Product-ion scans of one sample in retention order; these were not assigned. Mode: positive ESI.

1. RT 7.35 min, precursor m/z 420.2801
{"data": {"105.0706": 0.91, "149.0187": 0.94, "152.9511": 0.91, "182.1032": 0.91, "208.1276": 0.96, "230.1173": 0.98, "235.1290": 0.91, "243.0162": 0.91, "322.2060": 0.94, "357.8791": 1.00}}

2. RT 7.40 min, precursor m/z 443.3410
{"data": {"128.0621": 0.83, "151.0788": 1.00, "180.9501": 0.86, "197.1163": 0.83, "261.1392": 0.84, "287.2000": 0.86, "325.0561": 0.79, "341.2215": 0.79, "360.2374": 0.97, "365.1373": 0.79}}

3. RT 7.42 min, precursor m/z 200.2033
{"data": {"105.9731": 0.53, "120.9517": 0.61, "131.0752": 0.36, "137.9677": 1.00, "138.1267": 0.35, "138.9630": 0.31, "140.0939": 0.43, "156.9695": 0.47, "168.9655": 0.45, "174.9736": 0.33}}

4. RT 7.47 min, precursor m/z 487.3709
{"data": {"113.8933": 0.67, "131.0882": 0.65, "145.0982": 0.95, "147.1133": 1.00, "165.1683": 0.63, "211.1129": 0.65, "277.1368": 0.69, "383.2115": 0.63, "416.2810": 0.65, "441.0444": 0.64}}

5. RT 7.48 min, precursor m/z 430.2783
{"data": {"105.0753": 0.08, "218.1252": 0.12, "234.0589": 0.07, "263.1303": 1.00, "264.1342": 0.21, "327.1873": 0.08, "330.1854": 0.12, "398.2481": 0.09, "400.2625": 0.23, "430.2729": 0.73}}

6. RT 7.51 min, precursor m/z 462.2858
{"data": {"202.1229": 0.81, "208.1348": 0.72, "209.1367": 0.39, "248.1304": 0.39, "290.1361": 1.00, "401.2602": 0.47, "402.2621": 0.44, "433.1825": 0.41, "460.2674": 0.65, "462.2833": 0.50}}

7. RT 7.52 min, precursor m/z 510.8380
{"data": {"54.9442": 0.53, "281.1474": 0.42, "284.2126": 0.68, "284.7061": 0.43, "446.3188": 0.65, "494.8123": 0.83, "502.3186": 0.79, "502.8112": 0.42, "503.8069": 0.46, "508.3336": 1.00}}

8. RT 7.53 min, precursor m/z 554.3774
{"data": {"186.1274": 0.08, "221.1074": 0.09, "223.1483": 0.07, "233.1739": 0.09, "290.2082": 0.19, "454.5136": 0.07, "465.3725": 0.07, "529.3642": 0.08, "552.4236": 0.23, "554.3707": 1.00}}

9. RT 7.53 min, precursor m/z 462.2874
{"data": {"82.9048": 0.72, "181.1233": 0.96, "208.1321": 0.87, "246.0478": 0.62, "248.1263": 0.78, "305.8458": 0.64, "350.1576": 1.00, "412.2912": 0.52, "443.1626": 0.51, "460.2688": 0.85}}

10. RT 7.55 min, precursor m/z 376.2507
{"data": {"136.1156": 0.83, "164.1082": 0.54, "182.1203": 0.48, "204.1000": 0.51, "205.0991": 0.49, "224.1483": 0.59, "264.1255": 1.00, "301.6728": 0.80, "316.2295": 0.48, "376.2472": 0.86}}

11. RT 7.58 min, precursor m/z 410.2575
{"data": {"109.1062": 0.40, "154.1227": 0.28, "236.1573": 0.34, "241.1419": 0.24, "242.1763": 0.27, "268.8927": 0.24, "296.2000": 0.26, "326.2132": 0.44, "327.2193": 0.28, "408.2885": 1.00}}

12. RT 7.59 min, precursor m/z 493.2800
{"data": {"236.1478": 0.39, "237.1498": 0.23, "238.1664": 0.19, "275.1989": 0.27, "283.7046": 1.00, "284.2082": 0.49, "284.7095": 0.32, "331.2602": 0.24, "433.2595": 0.34, "474.2766": 0.26}}

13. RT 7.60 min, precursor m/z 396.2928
{"data": {"217.0802": 0.16, "229.1461": 1.00, "230.1502": 0.38, "279.7243": 0.18, "295.1938": 0.23, "297.2103": 0.20, "320.8822": 0.17, "336.2209": 0.16, "366.2796": 0.40, "396.2874": 0.77}}

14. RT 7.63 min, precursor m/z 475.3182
{"data": {"121.1053": 0.34, "236.1470": 0.32, "281.1886": 1.00, "282.1896": 0.34, "363.2876": 0.37, "377.1694": 0.35, "393.2997": 0.55, "415.2879": 0.37, "416.2977": 0.48, "473.3521": 0.43}}

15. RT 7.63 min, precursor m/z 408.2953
{"data": {"155.0011": 0.36, "159.0708": 0.68, "242.1527": 0.58, "259.2163": 0.39, "289.1462": 0.44, "321.2173": 0.37, "326.2108": 0.42, "327.2128": 0.39, "335.2215": 0.39, "408.2898": 1.00}}

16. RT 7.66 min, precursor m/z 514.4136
{"data": {"101.0547": 0.19, "173.0386": 0.19, "187.8226": 0.18, "230.1360": 0.22, "267.1915": 0.28, "307.1766": 0.18, "342.2643": 1.00, "398.3223": 0.56, "402.2909": 0.33, "511.8105": 0.19}}

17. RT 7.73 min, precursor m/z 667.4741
{"data": {"220.9386": 0.13, "247.1322": 0.15, "264.1875": 0.12, "301.1474": 0.12, "375.3047": 0.12, "388.2438": 1.00, "389.2478": 0.62, "389.3239": 0.13, "392.3100": 0.22, "452.2545": 0.13}}

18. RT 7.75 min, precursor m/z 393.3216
{"data": {"105.9792": 0.13, "141.0236": 0.14, "150.0282": 0.14, "152.1498": 0.14, "172.1314": 0.15, "175.0210": 0.15, "260.2106": 0.14, "262.1790": 1.00, "276.1938": 0.22, "285.0588": 0.15}}

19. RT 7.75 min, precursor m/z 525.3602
{"data": {"179.1102": 0.48, "184.0719": 0.40, "213.1132": 0.38, "223.1330": 0.68, "236.1485": 0.63, "306.1765": 0.46, "325.2096": 0.61, "441.3709": 0.39, "523.3123": 0.39, "525.3568": 1.00}}

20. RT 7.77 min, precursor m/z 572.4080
{"data": {"117.0922": 1.00, "153.1014": 0.39, "175.1306": 0.48, "335.2544": 0.44, "352.0670": 0.42, "389.2543": 0.58, "429.2580": 0.57, "447.2970": 0.57, "505.3452": 0.50, "538.5161": 0.40}}

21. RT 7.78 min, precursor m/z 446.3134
{"data": {"167.0308": 0.20, "207.0925": 0.19, "225.1118": 0.18, "275.1263": 0.19, "275.1626": 0.20, "404.3081": 0.19, "430.2926": 0.22, "443.2882": 0.22, "444.2773": 0.24, "446.3097": 1.00}}

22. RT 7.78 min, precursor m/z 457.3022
{"data": {"137.1344": 0.50, "153.0940": 0.34, "184.0727": 0.36, "205.1608": 0.26, "293.1723": 1.00, "293.2184": 0.28, "302.1707": 0.26, "359.2512": 0.32, "364.3354": 0.29, "388.2741": 0.26}}

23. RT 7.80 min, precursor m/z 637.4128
{"data": {"107.0865": 0.21, "179.8061": 0.19, "203.0226": 0.20, "258.2271": 0.23, "304.0766": 0.20, "335.1801": 1.00, "335.2361": 0.21, "336.1953": 0.19, "466.2702": 0.19, "637.4080": 0.95}}

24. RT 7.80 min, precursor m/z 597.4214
{"data": {"104.1107": 0.41, "121.0633": 0.30, "231.1762": 0.51, "248.9504": 0.34, "255.2039": 0.36, "269.1617": 0.34, "277.1781": 1.00, "278.1816": 0.46, "287.1799": 0.34, "511.3222": 0.34}}

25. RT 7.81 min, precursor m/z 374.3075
{"data": {"95.0483": 0.86, "135.0840": 0.86, "165.0892": 0.84, "173.1382": 1.00, "180.1024": 0.84, "192.0965": 0.90, "217.0449": 0.86, "232.1780": 0.96, "257.2173": 0.94, "278.1419": 0.88}}

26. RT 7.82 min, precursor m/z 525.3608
{"data": {"104.1066": 0.15, "203.0849": 0.16, "223.1304": 0.67, "225.1416": 0.16, "265.1006": 0.15, "271.2411": 0.15, "387.1414": 0.15, "393.1997": 0.15, "523.3296": 0.26, "525.3546": 1.00}}

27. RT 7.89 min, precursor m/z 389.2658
{"data": {"149.0238": 0.76, "181.0036": 0.60, "185.1366": 1.00, "197.1135": 0.55, "230.8908": 0.64, "277.1403": 0.58, "297.1438": 0.63, "314.1542": 0.57, "337.1263": 0.58, "387.2392": 0.57}}

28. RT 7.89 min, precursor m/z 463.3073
{"data": {"123.0834": 0.92, "149.1304": 0.56, "186.0809": 0.68, "282.1694": 0.62, "293.1296": 0.60, "370.3777": 0.58, "403.2618": 0.93, "414.2614": 0.56, "461.2918": 0.75, "461.3456": 1.00}}

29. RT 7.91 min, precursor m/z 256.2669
{"data": {"88.0772": 0.22, "102.0923": 0.69, "103.0971": 0.26, "116.1072": 0.43, "119.0461": 0.23, "130.1221": 0.36, "131.0844": 0.33, "141.0165": 0.22, "172.1053": 0.25, "256.2651": 1.00}}

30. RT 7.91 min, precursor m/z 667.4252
{"data": {"169.0820": 0.11, "202.0906": 0.11, "251.1503": 0.12, "329.2538": 0.12, "370.8453": 0.11, "413.2676": 0.14, "416.3545": 0.13, "433.2589": 0.12, "437.2094": 0.11, "667.4158": 1.00}}

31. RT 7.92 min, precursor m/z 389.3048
{"data": {"105.0735": 0.47, "120.0755": 0.51, "149.0191": 0.81, "181.0867": 0.55, "221.1280": 0.71, "250.9327": 0.50, "304.1113": 0.54, "321.1744": 0.48, "357.1868": 0.49, "387.2370": 1.00}}

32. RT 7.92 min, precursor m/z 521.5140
{"data": {"115.0796": 0.38, "169.0897": 0.39, "263.1586": 0.40, "265.9861": 0.40, "314.3095": 0.49, "424.1476": 0.41, "453.1142": 0.41, "480.4844": 0.68, "518.3923": 1.00, "519.3008": 0.74}}

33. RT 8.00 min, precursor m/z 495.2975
{"data": {"123.0805": 0.46, "165.0556": 0.49, "167.0717": 0.52, "168.0687": 0.36, "183.0635": 0.75, "185.0831": 1.00, "323.1487": 0.41, "435.2794": 0.39, "493.2237": 0.52, "495.2983": 0.85}}

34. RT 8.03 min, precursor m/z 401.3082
{"data": {"128.0012": 0.32, "137.1296": 0.34, "171.0701": 0.33, "183.1467": 0.35, "203.0536": 0.33, "239.1378": 0.36, "241.0746": 0.33, "244.1375": 0.38, "348.8697": 0.46, "401.3062": 1.00}}

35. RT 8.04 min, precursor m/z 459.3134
{"data": {"125.0216": 0.23, "149.1328": 0.24, "193.0824": 0.21, "207.1381": 0.22, "287.1425": 0.22, "322.6598": 0.24, "347.1432": 0.31, "429.1710": 0.22, "457.3357": 0.30, "459.3073": 1.00}}

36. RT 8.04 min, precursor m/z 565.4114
{"data": {"123.1151": 0.34, "196.1087": 0.34, "249.1763": 0.32, "278.9024": 0.32, "289.2170": 0.38, "419.1733": 0.32, "499.3641": 0.32, "509.3659": 0.35, "563.3102": 0.59, "563.3820": 1.00}}

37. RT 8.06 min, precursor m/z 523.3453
{"data": {"179.1501": 0.17, "191.1267": 0.17, "223.1354": 0.34, "225.1429": 0.24, "238.1142": 0.27, "323.2013": 0.18, "395.9791": 0.18, "521.3369": 0.18, "521.4111": 0.19, "523.3375": 1.00}}

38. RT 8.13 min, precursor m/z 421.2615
{"data": {"153.0552": 1.00, "154.1399": 0.13, "174.1452": 0.13, "203.1019": 0.13, "249.1121": 0.27, "273.1192": 0.15, "309.1305": 0.30, "361.2292": 0.15, "419.2698": 0.31, "421.2592": 0.38}}

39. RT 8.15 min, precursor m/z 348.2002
{"data": {"162.0397": 0.08, "203.1470": 0.19, "219.1744": 1.00, "220.1788": 0.31, "252.7899": 0.08, "317.1388": 0.41, "318.1467": 0.18, "323.1818": 0.13, "335.1523": 0.44, "336.1584": 0.10}}

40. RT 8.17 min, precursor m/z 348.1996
{"data": {"121.0699": 0.10, "144.1050": 0.11, "219.1749": 1.00, "220.1760": 0.32, "291.7954": 0.10, "317.1391": 0.28, "323.1786": 0.10, "335.1567": 0.28, "337.1577": 0.11, "348.1975": 0.22}}

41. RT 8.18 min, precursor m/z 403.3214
{"data": {"95.0852": 0.77, "111.0397": 0.72, "135.0007": 0.75, "137.0567": 0.70, "154.0609": 1.00, "175.0368": 0.77, "183.0014": 0.85, "230.1113": 0.74, "335.1546": 0.82, "385.3108": 0.75}}

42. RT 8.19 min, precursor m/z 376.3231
{"data": {"135.0817": 0.70, "186.0934": 0.57, "227.1140": 0.65, "249.0759": 0.57, "252.1385": 0.68, "259.1361": 0.66, "263.1275": 0.63, "274.1267": 0.97, "374.2181": 0.71, "374.3760": 1.00}}

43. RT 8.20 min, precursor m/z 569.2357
{"data": {"193.0866": 0.73, "226.9550": 0.64, "255.1753": 0.71, "262.1406": 0.66, "269.1699": 1.00, "398.1605": 0.73, "504.3267": 0.83, "538.4053": 0.66, "538.4540": 0.82, "567.3553": 0.95}}

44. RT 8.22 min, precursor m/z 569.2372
{"data": {"95.0891": 0.29, "178.1605": 0.23, "226.9431": 0.34, "241.1042": 0.24, "281.1641": 0.35, "369.2373": 0.23, "376.3273": 0.26, "518.2495": 0.24, "567.3575": 0.29, "569.2298": 1.00}}

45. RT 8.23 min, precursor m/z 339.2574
{"data": {"107.0503": 0.55, "109.0999": 0.59, "150.1385": 0.49, "153.0533": 1.00, "168.0336": 0.76, "171.0650": 0.77, "202.0482": 0.53, "261.1039": 0.45, "295.1300": 0.45, "320.3582": 0.47}}

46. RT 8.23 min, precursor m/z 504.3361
{"data": {"107.0845": 1.00, "179.0698": 0.87, "197.0826": 0.68, "197.0886": 1.00, "236.1289": 0.98, "238.1203": 0.54, "253.1439": 0.79, "335.1467": 0.53, "393.2195": 0.52, "395.1701": 0.54}}

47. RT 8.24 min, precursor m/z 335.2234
{"data": {"109.1055": 0.14, "111.1152": 0.17, "136.0758": 0.14, "157.0046": 0.13, "168.0287": 1.00, "169.0405": 0.22, "224.0903": 0.38, "229.0527": 0.15, "239.0579": 0.14, "251.1943": 0.20}}

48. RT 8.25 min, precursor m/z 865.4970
{"data": {"172.1052": 0.13, "263.1339": 0.11, "335.2177": 0.21, "408.9675": 0.14, "464.3529": 0.15, "539.2167": 0.13, "553.2543": 1.00, "554.2534": 0.45, "555.2579": 0.23, "561.3853": 0.12}}

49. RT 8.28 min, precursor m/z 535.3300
{"data": {"156.0906": 0.57, "179.1100": 0.59, "214.1544": 0.62, "248.1217": 0.59, "295.1741": 0.73, "335.2157": 1.00, "407.2116": 0.64, "423.2007": 0.67, "532.4406": 0.65, "533.3440": 0.64}}

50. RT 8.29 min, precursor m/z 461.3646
{"data": {"167.1437": 0.53, "179.0913": 0.60, "226.1010": 0.52, "229.0856": 0.53, "297.1333": 0.49, "329.1523": 0.50, "373.3404": 0.76, "374.3401": 0.61, "443.3636": 0.51, "461.3611": 1.00}}

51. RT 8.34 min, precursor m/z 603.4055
{"data": {"230.1262": 0.40, "409.2607": 0.45, "432.2400": 0.41, "491.2722": 0.44, "521.3912": 0.53, "543.3703": 0.97, "544.3715": 1.00, "584.5073": 0.41, "600.5038": 0.52, "601.4398": 0.64}}

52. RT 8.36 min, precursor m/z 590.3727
{"data": {"145.1804": 0.39, "262.1488": 0.71, "280.1505": 1.00, "373.2288": 0.54, "530.3446": 0.50, "531.3443": 0.46, "587.3732": 0.46, "587.4078": 0.32, "587.4555": 0.53, "588.3461": 0.54}}

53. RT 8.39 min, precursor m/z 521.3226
{"data": {"209.1998": 0.18, "223.1301": 0.31, "281.1537": 0.22, "307.1590": 0.17, "323.1910": 0.28, "431.3093": 0.20, "518.8380": 0.17, "519.3534": 0.23, "519.3912": 0.18, "521.3204": 1.00}}

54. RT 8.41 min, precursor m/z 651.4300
{"data": {"115.0774": 0.02, "199.0968": 0.03, "307.1511": 0.02, "349.1995": 0.27, "350.2013": 0.08, "351.2493": 0.03, "404.2597": 0.02, "491.2590": 0.03, "649.3983": 0.04, "651.4218": 1.00}}

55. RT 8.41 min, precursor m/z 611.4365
{"data": {"109.1006": 0.20, "119.0873": 0.15, "121.1071": 0.16, "165.1044": 0.14, "201.1626": 0.18, "205.0808": 0.15, "267.2058": 0.17, "277.1779": 1.00, "278.1843": 0.21, "285.2178": 0.19}}

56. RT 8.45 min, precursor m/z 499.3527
{"data": {"139.1156": 0.26, "161.0607": 0.48, "191.0771": 0.27, "300.2018": 0.35, "304.1321": 0.28, "335.2166": 1.00, "336.2153": 0.42, "353.2304": 0.26, "430.2909": 0.26, "497.2628": 0.48}}

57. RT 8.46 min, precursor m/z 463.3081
{"data": {"163.0750": 0.39, "180.1531": 0.42, "183.0633": 0.39, "214.1371": 0.46, "221.0776": 0.40, "351.1781": 1.00, "389.2441": 0.45, "403.3360": 0.51, "405.2970": 0.45, "461.3011": 0.40}}

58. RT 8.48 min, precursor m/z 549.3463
{"data": {"225.0762": 0.15, "276.1617": 0.13, "377.1909": 0.24, "378.2304": 0.18, "437.2141": 0.28, "489.3181": 0.48, "490.3190": 0.23, "546.3766": 0.18, "547.3775": 0.12, "549.3390": 1.00}}

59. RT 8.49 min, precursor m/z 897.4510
{"data": {"129.0708": 0.20, "247.0758": 0.23, "377.2581": 0.20, "461.3362": 0.29, "516.3264": 1.00, "517.3239": 0.37, "518.3459": 0.28, "777.3912": 0.35, "837.4144": 0.72, "838.4249": 0.27}}

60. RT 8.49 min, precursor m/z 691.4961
{"data": {"48.0467": 0.23, "109.1082": 0.23, "455.3282": 0.29, "470.3357": 0.23, "629.4107": 0.40, "631.4120": 0.40, "688.4106": 0.57, "689.4262": 1.00, "689.5571": 0.40, "691.4910": 0.51}}

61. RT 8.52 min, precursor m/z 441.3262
{"data": {"109.0664": 1.00, "109.1019": 0.40, "123.1172": 0.29, "135.0423": 0.38, "142.9350": 0.24, "153.0588": 0.36, "161.1257": 0.23, "181.0497": 0.80, "184.0663": 0.23, "406.7686": 0.24}}

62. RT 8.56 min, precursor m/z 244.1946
{"data": {"93.0698": 0.37, "97.0641": 0.69, "105.0718": 1.00, "116.9683": 0.36, "120.0864": 0.32, "129.0686": 0.45, "135.0545": 0.41, "143.0856": 0.45, "163.1589": 0.41, "184.0638": 0.35}}

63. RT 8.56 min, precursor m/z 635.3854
{"data": {"161.1314": 0.74, "206.1540": 0.83, "207.1468": 0.68, "250.1782": 0.93, "251.1157": 0.92, "331.2578": 0.73, "575.3553": 0.80, "576.3792": 0.74, "632.4183": 0.83, "633.4422": 1.00}}

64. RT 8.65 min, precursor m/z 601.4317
{"data": {"165.0902": 0.52, "203.1457": 0.27, "211.1476": 0.21, "221.1540": 1.00, "222.1560": 0.18, "491.3547": 0.24, "521.3981": 0.21, "539.4686": 0.19, "543.3824": 0.28, "601.4398": 0.28}}

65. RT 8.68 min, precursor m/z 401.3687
{"data": {"79.9575": 0.65, "91.0550": 0.53, "109.0998": 1.00, "110.1167": 0.55, "122.1079": 0.65, "137.0900": 0.51, "206.0195": 0.51, "211.0521": 0.57, "292.2407": 0.63, "344.2013": 0.64}}

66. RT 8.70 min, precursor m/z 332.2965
{"data": {"123.1151": 0.84, "171.0832": 0.92, "181.0974": 1.00, "210.0992": 0.61, "223.0946": 0.67, "235.0894": 0.71, "237.0802": 0.82, "266.1418": 0.61, "271.0444": 0.63, "297.1336": 0.74}}

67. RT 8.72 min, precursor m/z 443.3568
{"data": {"109.1103": 0.12, "129.0527": 0.12, "169.0276": 0.14, "177.1285": 0.13, "275.1921": 0.13, "313.1777": 0.15, "332.2399": 0.12, "399.2333": 0.13, "441.3532": 1.00, "443.3507": 0.42}}

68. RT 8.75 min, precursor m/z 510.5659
{"data": {"51.9843": 0.14, "161.0984": 0.14, "179.1898": 0.14, "185.0856": 0.26, "258.2753": 0.22, "351.2752": 0.14, "507.2700": 0.14, "508.5464": 0.20, "508.5727": 0.15, "510.5603": 1.00}}

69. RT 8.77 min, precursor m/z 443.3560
{"data": {"139.0732": 0.32, "211.0580": 0.38, "233.1220": 0.31, "279.1584": 0.38, "300.1947": 0.34, "319.1905": 0.39, "356.1753": 0.35, "357.1489": 0.32, "388.2894": 0.35, "441.3491": 1.00}}

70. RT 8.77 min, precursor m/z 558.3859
{"data": {"123.1128": 0.47, "220.9291": 0.64, "276.1702": 0.59, "283.2268": 0.48, "333.1728": 0.49, "357.1752": 0.49, "446.2552": 1.00, "555.4167": 0.76, "555.9000": 0.47, "556.0408": 0.56}}

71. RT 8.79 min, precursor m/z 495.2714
{"data": {"86.9285": 0.81, "97.0300": 0.83, "97.1045": 0.86, "217.0919": 0.79, "220.9416": 0.95, "233.1496": 0.88, "251.1093": 1.00, "408.2677": 0.83, "423.2831": 0.88, "493.3942": 0.81}}

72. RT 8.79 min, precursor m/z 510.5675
{"data": {"109.1062": 0.55, "165.0611": 0.64, "169.0820": 0.59, "188.2321": 0.68, "193.0466": 0.82, "211.0593": 0.61, "254.0637": 0.58, "493.5622": 0.68, "507.3244": 1.00, "508.3251": 0.62}}

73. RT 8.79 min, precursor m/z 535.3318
{"data": {"107.0865": 0.35, "158.0614": 0.35, "213.0676": 0.34, "253.1509": 0.32, "475.2933": 0.35, "495.2592": 1.00, "496.2649": 0.44, "533.3192": 0.32, "533.3650": 0.57, "533.4127": 0.46}}

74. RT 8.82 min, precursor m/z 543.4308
{"data": {"123.1173": 0.15, "225.0759": 0.16, "257.2652": 0.15, "261.2036": 0.16, "371.2709": 0.15, "432.2859": 0.18, "468.8566": 0.16, "475.3824": 0.24, "541.4171": 0.29, "543.4278": 1.00}}

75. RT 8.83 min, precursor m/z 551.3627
{"data": {"123.1196": 0.27, "163.1437": 0.31, "185.0814": 0.56, "251.0899": 0.39, "260.1689": 0.31, "351.2831": 0.29, "487.3576": 0.34, "489.3192": 0.29, "549.3425": 1.00, "549.4218": 0.31}}

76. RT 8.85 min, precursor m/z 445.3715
{"data": {"69.0043": 0.41, "107.0478": 0.92, "108.0504": 0.41, "123.1239": 0.41, "136.0595": 0.37, "206.1567": 0.34, "221.1249": 0.33, "364.0312": 0.37, "385.2324": 0.50, "443.3485": 1.00}}

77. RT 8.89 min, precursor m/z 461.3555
{"data": {"97.1005": 0.28, "218.1134": 0.23, "263.1693": 0.28, "266.1450": 0.23, "319.2154": 0.35, "325.1026": 0.25, "347.1803": 0.25, "444.3520": 0.26, "459.3192": 1.00, "461.3604": 0.40}}

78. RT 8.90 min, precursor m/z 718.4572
{"data": {"157.0994": 0.23, "277.1799": 0.24, "295.1180": 0.24, "434.2908": 0.24, "464.3378": 0.22, "475.4125": 0.30, "604.3114": 0.24, "647.4406": 0.24, "716.8185": 0.23, "718.4523": 1.00}}

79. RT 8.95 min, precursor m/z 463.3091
{"data": {"121.0998": 0.10, "148.1233": 0.06, "181.0608": 0.07, "235.1379": 0.08, "317.1772": 0.06, "337.1296": 0.06, "351.1782": 0.36, "435.0706": 0.07, "461.2790": 0.16, "463.3028": 1.00}}

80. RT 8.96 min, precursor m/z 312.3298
{"data": {"88.0771": 0.87, "99.0320": 0.63, "107.0493": 0.89, "109.0727": 1.00, "153.0519": 0.63, "173.0960": 0.66, "183.0550": 0.66, "240.1482": 0.84, "244.1591": 0.73, "295.1056": 0.60}}

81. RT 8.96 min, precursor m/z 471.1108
{"data": {"116.0529": 0.46, "172.1150": 1.00, "288.0367": 0.37, "305.1113": 0.19, "357.2577": 0.20, "411.3211": 0.26, "415.2803": 0.19, "427.2638": 0.17, "443.2665": 0.17, "469.3515": 0.21}}

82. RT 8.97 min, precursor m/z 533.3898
{"data": {"107.0891": 0.23, "139.0750": 0.28, "193.0795": 0.29, "233.2160": 0.27, "420.2536": 0.23, "463.3022": 1.00, "464.3024": 0.45, "531.3284": 0.24, "531.4043": 0.68, "531.4484": 0.48}}

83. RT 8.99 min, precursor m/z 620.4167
{"data": {"265.1943": 0.57, "267.2157": 0.42, "383.4647": 0.46, "410.4256": 0.41, "441.3369": 0.49, "450.3133": 0.46, "551.3538": 1.00, "618.4371": 0.62, "618.4656": 0.60, "620.4177": 0.56}}

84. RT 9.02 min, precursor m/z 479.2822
{"data": {"97.0672": 0.47, "109.1039": 0.47, "193.0795": 0.55, "223.0914": 0.72, "254.2931": 0.85, "258.2782": 0.71, "386.3542": 0.48, "464.5165": 1.00, "477.3127": 0.80, "477.4095": 0.60}}

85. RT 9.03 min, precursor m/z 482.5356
{"data": {"123.1157": 0.15, "223.0980": 0.21, "226.2507": 0.18, "254.2871": 0.46, "255.2957": 0.15, "259.2884": 0.13, "282.3204": 0.13, "465.5238": 0.13, "480.5129": 0.19, "482.5286": 1.00}}

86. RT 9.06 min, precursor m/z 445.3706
{"data": {"104.9672": 0.72, "119.0849": 0.73, "177.0884": 0.81, "181.0836": 0.69, "249.1131": 0.83, "261.1612": 0.91, "343.2267": 0.72, "412.2296": 0.72, "430.3711": 0.67, "443.2997": 1.00}}

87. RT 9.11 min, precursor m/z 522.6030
{"data": {"168.0740": 0.14, "221.1353": 0.18, "221.1554": 0.14, "222.1111": 0.18, "251.1753": 0.15, "376.3424": 0.15, "481.2498": 0.15, "519.3953": 0.15, "520.4068": 0.15, "522.5992": 1.00}}

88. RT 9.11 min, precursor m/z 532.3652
{"data": {"207.0951": 1.00, "252.1257": 0.98, "276.1291": 0.83, "361.1773": 0.63, "420.8907": 0.70, "485.3691": 0.60, "529.4191": 0.94, "530.3497": 0.73, "530.4293": 0.77, "532.3610": 0.93}}

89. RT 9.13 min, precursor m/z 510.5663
{"data": {"254.2852": 0.08, "280.1304": 0.07, "283.3179": 0.07, "286.3024": 0.08, "492.5486": 0.16, "493.5533": 0.07, "507.3356": 0.10, "508.3237": 0.11, "508.5508": 0.11, "510.5598": 1.00}}

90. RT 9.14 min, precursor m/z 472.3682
{"data": {"116.0494": 0.25, "123.0400": 0.09, "125.0641": 0.14, "153.0558": 1.00, "154.0578": 0.20, "171.0671": 0.11, "172.1171": 0.23, "304.2188": 0.09, "417.3645": 0.13, "469.3670": 0.23}}

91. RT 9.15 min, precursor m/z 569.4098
{"data": {"158.9659": 0.33, "163.0756": 0.58, "181.0494": 0.86, "207.0631": 0.53, "225.0788": 0.36, "226.9496": 0.57, "235.0601": 1.00, "253.0719": 0.90, "520.5791": 0.41, "567.3766": 0.38}}

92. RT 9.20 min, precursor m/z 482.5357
{"data": {"109.1013": 0.07, "154.0598": 0.07, "172.0666": 0.06, "226.2540": 0.11, "254.2849": 0.18, "255.2899": 0.06, "282.3128": 0.09, "464.5218": 0.20, "479.3280": 0.06, "482.5305": 1.00}}

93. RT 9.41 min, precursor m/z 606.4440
{"data": {"197.1302": 0.40, "235.1306": 0.37, "258.1452": 0.52, "276.1594": 1.00, "277.1587": 0.47, "322.1660": 0.50, "336.1765": 0.45, "364.1821": 0.37, "434.2916": 0.77, "606.4350": 0.95}}

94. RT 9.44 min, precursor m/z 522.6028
{"data": {"137.0593": 0.92, "151.1449": 0.98, "188.8306": 0.98, "207.1354": 0.92, "247.2074": 0.96, "291.1159": 0.92, "307.2501": 0.94, "380.9360": 0.98, "408.2235": 0.96, "506.5672": 1.00}}

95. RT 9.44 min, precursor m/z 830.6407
{"data": {"299.0656": 0.19, "355.0651": 0.39, "356.0801": 0.28, "404.2000": 0.24, "422.8796": 0.25, "438.4984": 0.24, "491.3279": 0.29, "827.5550": 0.24, "828.6255": 0.22, "830.6335": 1.00}}

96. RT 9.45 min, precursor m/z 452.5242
{"data": {"53.0633": 0.09, "111.1111": 0.07, "114.0953": 0.08, "193.2098": 0.06, "242.2877": 0.08, "263.1825": 0.06, "277.1106": 0.07, "293.1740": 0.07, "339.0551": 0.07, "452.5175": 1.00}}

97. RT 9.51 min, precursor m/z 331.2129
{"data": {"121.1048": 0.18, "123.0797": 0.18, "149.1352": 0.19, "156.1205": 0.18, "183.0336": 0.17, "244.0348": 0.15, "252.1320": 0.19, "289.1053": 0.16, "295.0579": 0.23, "331.2121": 1.00}}

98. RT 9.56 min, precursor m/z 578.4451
{"data": {"123.0820": 0.09, "167.0744": 0.10, "226.9527": 0.12, "242.9200": 0.09, "259.1905": 0.09, "575.3982": 0.15, "575.4594": 0.14, "576.3875": 0.16, "576.4653": 0.14, "578.4378": 1.00}}

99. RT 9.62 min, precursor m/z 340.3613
{"data": {"112.1224": 0.13, "147.0836": 0.13, "151.1105": 0.10, "176.1523": 0.10, "181.0866": 0.12, "215.0612": 0.11, "320.3294": 0.11, "324.1415": 0.10, "338.3407": 0.12, "340.3577": 1.00}}

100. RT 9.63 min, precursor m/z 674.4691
{"data": {"294.1338": 0.37, "331.2718": 0.18, "335.2175": 0.17, "391.2835": 0.13, "421.2529": 0.15, "422.2578": 0.15, "671.5001": 0.15, "672.4565": 0.19, "672.5300": 0.13, "674.4625": 1.00}}

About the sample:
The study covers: Acropora, Porites
MS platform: maXis
Preparation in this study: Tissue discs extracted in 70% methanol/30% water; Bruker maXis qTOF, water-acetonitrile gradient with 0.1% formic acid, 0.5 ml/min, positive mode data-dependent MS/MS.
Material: coral or algae tissue disc
Setting: Starbuck island
Extract: 70% methanol
Method: maXis qTOF positive mode
Transect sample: D
Project: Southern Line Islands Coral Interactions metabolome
